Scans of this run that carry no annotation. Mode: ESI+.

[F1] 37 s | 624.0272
MZ	abundance
269.937	0.021
287.948	0.022
289.945	0.028
331.957	0.032
393.971	0.041
413.977	0.027
415.970	0.023
455.986	0.048
475.991	0.056
477.991	0.059
540.003	0.159
541.010	0.025
558.016	0.053
622.028	1.000

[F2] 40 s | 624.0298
MZ	abundance
269.937	0.021
331.954	0.029
351.961	0.025
393.968	0.051
413.975	0.030
415.969	0.025
455.987	0.037
475.989	0.042
477.989	0.060
540.003	0.162
558.017	0.051
622.029	1.000
624.031	0.023

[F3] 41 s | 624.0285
MZ	abundance
245.937	0.020
289.945	0.025
331.956	0.033
351.960	0.022
393.968	0.048
413.976	0.029
415.973	0.033
455.986	0.034
475.988	0.043
477.988	0.060
540.003	0.182
541.005	0.020
558.013	0.069
622.028	1.000
624.037	0.026

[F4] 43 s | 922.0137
MZ	abundance
176.006	0.057
229.914	0.058
238.949	0.039
247.931	0.071
250.919	0.075
256.964	0.076
265.926	0.068
299.922	0.035
317.933	0.035
319.934	0.059
321.928	0.143
328.956	0.071
341.943	0.054
342.913	0.032
433.915	0.048
453.940	0.058
454.936	0.033
545.968	0.032
565.955	0.151
570.268	0.052
622.028	0.042
677.965	0.143
757.137	0.048
789.979	0.198
810.646	0.047
922.003	1.000

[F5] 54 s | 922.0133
MZ	abundance
155.970	0.036
175.979	0.062
229.923	0.091
234.966	0.039
245.945	0.055
247.939	0.038
248.912	0.042
250.913	0.064
321.931	0.143
339.945	0.054
350.966	0.038
413.941	0.057
433.942	0.041
453.947	0.077
565.961	0.068
677.972	0.122
679.950	0.039
789.983	0.191
922.007	1.000

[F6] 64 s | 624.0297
MZ	abundance
247.930	0.023
269.939	0.022
287.951	0.020
289.946	0.023
331.956	0.033
351.959	0.022
393.967	0.049
413.978	0.026
415.973	0.025
455.989	0.028
475.990	0.040
477.987	0.059
540.004	0.162
541.004	0.023
558.015	0.056
622.029	1.000
624.034	0.022

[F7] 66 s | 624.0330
MZ	abundance
269.936	0.022
287.948	0.021
289.946	0.023
331.956	0.030
351.961	0.028
393.972	0.039
413.979	0.025
415.973	0.023
455.985	0.037
475.993	0.039
477.989	0.051
540.004	0.154
541.006	0.022
558.015	0.050
622.029	1.000
624.033	0.022

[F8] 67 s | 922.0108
MZ	abundance
175.984	0.033
227.952	0.033
247.932	0.064
249.930	0.038
250.907	0.069
268.921	0.044
299.929	0.044
319.940	0.047
321.921	0.046
328.983	0.056
341.936	0.082
342.913	0.052
431.956	0.035
453.952	0.038
454.945	0.051
565.943	0.077
677.970	0.160
678.955	0.042
789.977	0.191
790.989	0.130
922.007	1.000

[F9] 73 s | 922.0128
MZ	abundance
236.952	0.040
245.930	0.059
247.930	0.048
250.925	0.046
315.172	0.042
319.947	0.079
321.923	0.131
339.942	0.080
342.932	0.051
431.944	0.043
433.950	0.049
453.925	0.037
454.915	0.062
545.955	0.046
565.938	0.092
677.987	0.071
789.982	0.171
790.989	0.061
856.133	0.053
922.010	1.000

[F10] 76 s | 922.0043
MZ	abundance
176.004	0.046
227.927	0.046
232.934	0.067
236.959	0.097
237.935	0.043
245.929	0.066
246.930	0.051
247.938	0.062
250.918	0.059
433.942	0.070
453.937	0.054
565.964	0.067
677.963	0.154
678.974	0.061
789.971	0.130
922.009	1.000

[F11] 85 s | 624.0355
MZ	abundance
269.939	0.023
287.948	0.023
289.944	0.024
331.955	0.034
351.959	0.025
393.970	0.038
413.975	0.035
415.972	0.033
455.987	0.042
475.991	0.038
477.987	0.062
540.003	0.170
541.004	0.023
558.017	0.053
622.029	1.000
624.031	0.026

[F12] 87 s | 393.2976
MZ	abundance
233.012	0.088
281.176	0.116
289.948	0.070
325.202	0.055
327.202	0.070
354.866	0.066
393.297	1.000

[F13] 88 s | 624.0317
MZ	abundance
269.937	0.024
289.943	0.024
331.955	0.040
351.961	0.026
393.970	0.041
413.977	0.028
415.972	0.026
455.983	0.051
475.991	0.044
477.991	0.071
540.002	0.150
558.015	0.055
622.028	1.000
624.034	0.020

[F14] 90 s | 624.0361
MZ	abundance
269.938	0.025
287.945	0.022
289.945	0.024
331.957	0.038
351.963	0.025
393.968	0.053
413.977	0.029
415.972	0.025
455.987	0.038
475.991	0.044
477.989	0.062
540.003	0.158
541.003	0.024
558.014	0.059
622.028	1.000

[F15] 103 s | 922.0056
MZ	abundance
247.932	0.092
248.925	0.053
256.977	0.071
269.981	0.057
319.933	0.036
321.922	0.066
341.939	0.039
433.935	0.050
565.956	0.063
657.978	0.035
677.985	0.088
789.995	0.111
922.008	1.000

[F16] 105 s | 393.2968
MZ	abundance
140.038	0.083
178.997	0.047
303.203	0.101
355.949	0.049
393.296	1.000

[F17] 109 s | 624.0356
MZ	abundance
289.946	0.026
331.957	0.030
351.960	0.026
393.971	0.037
413.973	0.034
415.972	0.027
455.989	0.035
475.989	0.038
477.989	0.055
540.002	0.156
541.005	0.022
558.014	0.054
622.028	1.000
624.033	0.024

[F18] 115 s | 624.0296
MZ	abundance
269.936	0.023
287.950	0.028
289.944	0.027
290.928	0.024
331.957	0.037
351.959	0.028
393.968	0.052
413.976	0.032
415.972	0.031
455.984	0.033
475.993	0.037
477.986	0.059
540.002	0.197
541.009	0.021
558.010	0.053
622.029	1.000

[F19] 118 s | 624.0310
MZ	abundance
269.940	0.020
331.955	0.026
393.973	0.038
413.979	0.024
415.972	0.029
455.988	0.036
475.991	0.046
477.991	0.070
540.003	0.173
541.011	0.023
558.013	0.060
622.029	1.000
624.027	0.030

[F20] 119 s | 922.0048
MZ	abundance
111.978	0.056
211.932	0.070
233.080	0.058
247.927	0.064
256.979	0.055
333.179	0.038
341.924	0.047
453.969	0.104
545.939	0.038
555.194	0.056
563.939	0.056
565.962	0.073
677.980	0.186
789.983	0.114
791.012	0.038
922.009	1.000

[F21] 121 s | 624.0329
MZ	abundance
245.938	0.022
287.942	0.022
331.956	0.030
351.962	0.022
393.972	0.049
413.976	0.031
415.974	0.023
455.988	0.038
475.993	0.046
477.986	0.055
540.004	0.173
541.008	0.026
558.013	0.065
622.028	1.000
624.027	0.026

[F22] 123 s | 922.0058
MZ	abundance
176.010	0.054
229.935	0.094
238.961	0.065
247.929	0.092
259.934	0.074
268.951	0.060
299.920	0.069
319.930	0.061
321.924	0.136
322.938	0.045
341.925	0.054
429.018	0.045
527.876	0.069
565.953	0.101
677.972	0.270
789.987	0.389
790.979	0.112
922.012	1.000

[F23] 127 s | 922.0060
MZ	abundance
175.984	0.113
204.042	0.043
229.921	0.057
245.941	0.056
247.940	0.115
250.903	0.080
319.924	0.044
321.927	0.131
341.918	0.066
433.945	0.046
545.979	0.037
586.906	0.043
677.970	0.100
778.311	0.056
789.981	0.109
922.007	1.000

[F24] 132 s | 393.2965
MZ	abundance
206.965	0.080
231.070	0.082
281.186	0.109
288.999	0.054
303.173	0.056
308.215	0.082
373.228	0.060
393.300	1.000

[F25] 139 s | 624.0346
MZ	abundance
245.939	0.020
289.946	0.021
331.955	0.033
351.961	0.021
393.973	0.048
413.975	0.029
415.971	0.022
455.984	0.038
475.992	0.046
477.989	0.065
540.003	0.135
541.004	0.023
558.014	0.057
622.029	1.000

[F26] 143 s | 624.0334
MZ	abundance
245.936	0.023
269.938	0.021
289.947	0.033
290.927	0.024
331.955	0.037
351.961	0.033
393.970	0.049
413.979	0.033
415.970	0.030
455.989	0.046
475.991	0.052
477.987	0.072
540.004	0.176
541.009	0.025
558.013	0.064
622.029	1.000

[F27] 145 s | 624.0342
MZ	abundance
245.939	0.023
269.939	0.022
289.948	0.024
331.956	0.029
393.972	0.045
413.979	0.024
415.972	0.025
455.986	0.043
475.994	0.029
477.988	0.066
540.005	0.177
541.008	0.022
558.013	0.067
622.029	1.000
624.036	0.022

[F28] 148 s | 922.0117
MZ	abundance
154.995	0.041
159.054	0.068
232.936	0.040
247.938	0.156
250.919	0.081
256.954	0.049
320.921	0.041
321.926	0.075
333.154	0.064
360.920	0.070
433.933	0.060
451.962	0.043
461.944	0.040
483.119	0.065
502.546	0.081
565.961	0.073
566.956	0.049
577.566	0.067
677.983	0.154
789.985	0.175
790.994	0.049
922.013	1.000

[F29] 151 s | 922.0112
MZ	abundance
155.990	0.085
247.929	0.062
256.969	0.075
318.953	0.034
321.951	0.077
341.948	0.055
483.970	0.034
565.947	0.062
639.340	0.034
658.006	0.034
677.984	0.110
678.949	0.043
789.982	0.094
791.008	0.046
922.013	1.000

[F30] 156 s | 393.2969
MZ	abundance
149.020	0.085
187.009	0.096
281.173	0.161
303.878	0.076
373.980	0.053
393.296	1.000

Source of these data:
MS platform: micrOTOF-Q II
Material: lymphostin
Run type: standard
Data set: Marine Actinos including LomC and Lym standards
